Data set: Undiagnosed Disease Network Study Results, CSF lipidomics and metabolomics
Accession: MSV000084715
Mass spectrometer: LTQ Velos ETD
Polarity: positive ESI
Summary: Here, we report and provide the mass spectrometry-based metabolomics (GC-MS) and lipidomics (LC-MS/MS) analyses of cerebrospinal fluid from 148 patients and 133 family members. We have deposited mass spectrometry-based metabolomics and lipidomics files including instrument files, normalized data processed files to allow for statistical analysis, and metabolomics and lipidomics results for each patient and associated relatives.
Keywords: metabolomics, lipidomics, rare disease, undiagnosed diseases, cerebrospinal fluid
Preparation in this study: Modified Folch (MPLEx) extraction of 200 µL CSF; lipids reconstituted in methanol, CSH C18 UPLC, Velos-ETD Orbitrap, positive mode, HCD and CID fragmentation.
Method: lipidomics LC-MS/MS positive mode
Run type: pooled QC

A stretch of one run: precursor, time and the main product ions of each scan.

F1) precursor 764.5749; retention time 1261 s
102.1278 999; 184.0740 42

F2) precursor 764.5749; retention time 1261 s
183.9566 190; 185.1286 127; 378.2897 370; 387.3902 180; 404.3766 346; 480.3312 153; 522.5608 140; 583.5751 519; 584.7471 132; 648.6932 153;
663.6008 999; 664.9975 104; 703.0214 127; 704.6091 261; 708.4772 117; 729.6478 116; 744.1907 112; 746.7725 761; 747.6621 367; 748.6992 242;
754.6012 99; 756.1686 105

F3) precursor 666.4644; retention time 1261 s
440.2067 49; 441.2120 108; 442.2135 96; 495.2678 41; 496.2710 320; 497.2733 999; 498.2767 981; 552.3335 75; 553.3361 574; 554.3392 970;
609.3974 95; 610.4028 273

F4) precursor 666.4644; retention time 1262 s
553.3549 73; 554.3361 105; 608.5588 43; 609.5640 427; 610.3989 999

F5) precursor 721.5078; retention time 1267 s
184.1806 999; 185.0307 101; 186.1350 59; 263.2776 86; 267.0030 144; 273.0227 67; 490.1882 79; 501.2498 75; 526.2838 84; 538.3811 131;
545.8730 61; 547.0559 193; 607.5590 72; 627.3498 77; 636.4095 69; 658.8712 54; 661.4257 70; 662.4763 55; 663.5077 172; 678.1303 74;
689.2504 97; 703.4485 165

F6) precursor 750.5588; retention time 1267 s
184.0738 999; 185.0770 180; 186.0775 58; 495.2394 94

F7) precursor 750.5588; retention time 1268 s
184.0881 999; 185.0593 237; 511.1475 86; 518.3705 87; 557.3651 91; 608.5023 183; 609.6852 439; 625.6938 327; 626.6450 359; 663.5436 365;
690.7553 113; 691.6411 443; 692.5798 158; 693.4537 94; 706.1505 93; 707.2687 200; 707.8734 105; 714.4230 95; 732.1091 326; 732.9221 392;
733.8754 97; 741.2808 268

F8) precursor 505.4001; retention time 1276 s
193.1824 68; 239.1750 42; 330.8858 52; 339.9226 52; 344.9731 82; 391.3138 45; 403.2151 44; 407.2870 52; 417.2231 47; 421.0521 52;
439.3821 69; 445.2843 179; 447.3474 246; 449.3176 52; 459.4627 59; 461.2034 57; 469.3426 56; 487.4190 667; 488.3232 546; 489.2694 47;
496.0078 63; 496.9764 999

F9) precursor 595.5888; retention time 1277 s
535.3091 51; 537.5182 999; 577.2624 113

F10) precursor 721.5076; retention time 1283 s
184.0412 999; 185.0122 93; 703.3248 41; 721.5071 337

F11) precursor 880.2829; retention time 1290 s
163.0610 49; 223.0646 42; 237.0801 999; 238.0808 267; 239.0767 228; 311.0990 60

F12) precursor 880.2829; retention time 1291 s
237.0813 113; 830.6511 192; 831.3201 999

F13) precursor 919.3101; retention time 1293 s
311.3533 168; 492.4514 307; 586.2290 153; 748.5101 123; 769.0145 163; 769.7435 367; 798.5995 142; 799.7430 137; 812.5161 128; 818.7319 546;
833.9341 391; 834.7892 999; 844.7162 169; 845.7816 136; 858.7644 404; 859.7222 458; 860.7571 315; 861.6667 373; 869.9141 140; 880.9054 146;
884.9515 229; 900.8409 245

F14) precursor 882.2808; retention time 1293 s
163.0610 42; 237.0799 999; 238.0805 430; 239.0764 576; 240.0774 101; 241.0737 52; 311.0986 48; 313.0961 42

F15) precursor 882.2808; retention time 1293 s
237.0730 68; 238.0606 41; 239.0872 46; 831.6267 42; 832.6788 194; 833.3301 999

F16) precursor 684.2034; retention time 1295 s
147.0660 84; 149.0453 241; 207.0330 94; 221.0849 434; 223.0642 57; 225.0434 237; 239.0956 114; 266.9996 93; 281.0520 178; 285.0105 167;
299.0623 103; 341.0186 999; 355.0707 609; 359.0295 612; 400.9857 153; 429.0898 363; 475.0049 67

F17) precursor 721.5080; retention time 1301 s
102.8774 58; 105.0562 56; 120.0757 61; 184.0737 999; 185.0761 73; 212.0963 64; 214.1139 57; 273.9794 62; 304.8098 69; 401.3359 57;
403.6903 66; 446.0330 62; 553.6223 70

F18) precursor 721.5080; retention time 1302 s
184.1015 833; 383.2958 147; 401.2271 181; 459.2986 147; 465.3569 171; 491.3182 155; 575.5148 170; 579.2265 150; 591.4183 306; 605.2527 231;
608.7485 157; 633.5040 150; 636.3842 314; 639.6620 150; 647.2577 162; 661.3771 574; 663.5488 371; 665.5524 275; 675.4681 233; 685.5275 239;
703.4180 999; 704.5029 512

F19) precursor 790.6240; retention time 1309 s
184.0406 999; 185.0324 252; 186.0511 88; 790.6143 147

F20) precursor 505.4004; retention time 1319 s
253.2884 21; 329.3311 22; 364.3195 103; 373.1284 28; 403.4229 29; 407.3386 130; 408.2750 38; 425.4977 67; 429.4439 29; 445.3014 55;
446.3130 55; 447.2760 214; 469.4121 41; 470.4921 20; 483.2164 25; 487.3734 279; 488.4131 155; 496.0730 28; 497.1334 505; 505.3979 999

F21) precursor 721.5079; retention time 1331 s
108.0603 302; 109.1014 297; 133.0995 305; 167.0797 270; 173.9354 283; 184.0733 999; 269.2474 524; 307.7641 290; 319.0406 291; 425.3805 276;
532.9775 291; 595.7092 270; 605.5449 282; 612.7748 331; 617.9965 304; 643.4300 323; 665.2700 326

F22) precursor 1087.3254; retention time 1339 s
613.3207 198; 678.7600 189; 739.5604 324; 773.6136 216; 783.8069 182; 787.5778 185; 809.7697 187; 833.7276 187; 844.6860 225; 947.6439 174;
971.5297 211; 1000.0247 164; 1002.4706 317; 1024.6195 191; 1027.4432 742; 1028.1692 163; 1029.3270 174; 1038.0642 416; 1051.5122 154; 1069.0035 999;
1075.0298 221; 1079.2917 302

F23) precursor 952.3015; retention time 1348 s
237.0973 126; 681.2003 48; 902.3607 130; 903.3129 999

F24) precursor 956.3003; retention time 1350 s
163.0610 58; 223.0644 49; 237.0801 999; 238.0806 404; 239.0766 499; 240.0772 100

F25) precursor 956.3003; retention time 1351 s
237.0248 62; 238.0571 43; 239.1182 44; 906.6548 291; 907.2870 999

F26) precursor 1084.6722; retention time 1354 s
1011.6201 149; 1067.6923 999; 1068.3470 42

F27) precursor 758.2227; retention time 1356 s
147.0661 182; 149.0453 527; 167.0559 60; 207.0330 93; 221.0850 487; 225.0435 243; 239.0957 116; 266.9998 69; 281.0520 999; 285.0105 108;
299.0624 622; 326.9665 112; 341.0187 699; 344.9772 134; 355.0708 453; 359.0295 448; 400.9856 57; 415.0378 546; 429.0898 158; 475.0044 68

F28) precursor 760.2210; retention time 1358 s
147.0660 234; 149.0453 742; 184.0738 242; 221.0850 534; 225.0436 286; 281.0520 999; 282.0525 394; 283.0492 301; 299.0625 588; 300.0630 246;
341.0186 565; 342.0191 325; 343.0168 302; 355.0708 334; 356.0712 215; 357.0689 198; 359.0296 349; 360.0302 215; 361.0272 220; 415.0380 316;
416.0386 257; 417.0360 350

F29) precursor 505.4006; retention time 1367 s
240.2275 43; 297.2816 32; 375.2381 42; 385.2871 32; 393.2995 36; 407.3692 289; 408.2502 101; 417.2946 42; 422.1960 33; 425.4342 46;
445.4121 92; 446.5148 45; 447.2862 110; 449.2454 40; 461.3864 38; 463.5117 44; 469.4342 61; 476.8626 32; 487.3068 341; 488.4279 254;
497.0518 460; 505.4047 999

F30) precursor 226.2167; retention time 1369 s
86.1070 833; 100.0898 999; 123.1672 137; 141.1044 519; 152.1652 42; 166.1147 663; 167.1805 485; 168.1801 218; 169.2110 109; 184.2033 101;
208.1786 270; 209.1896 83
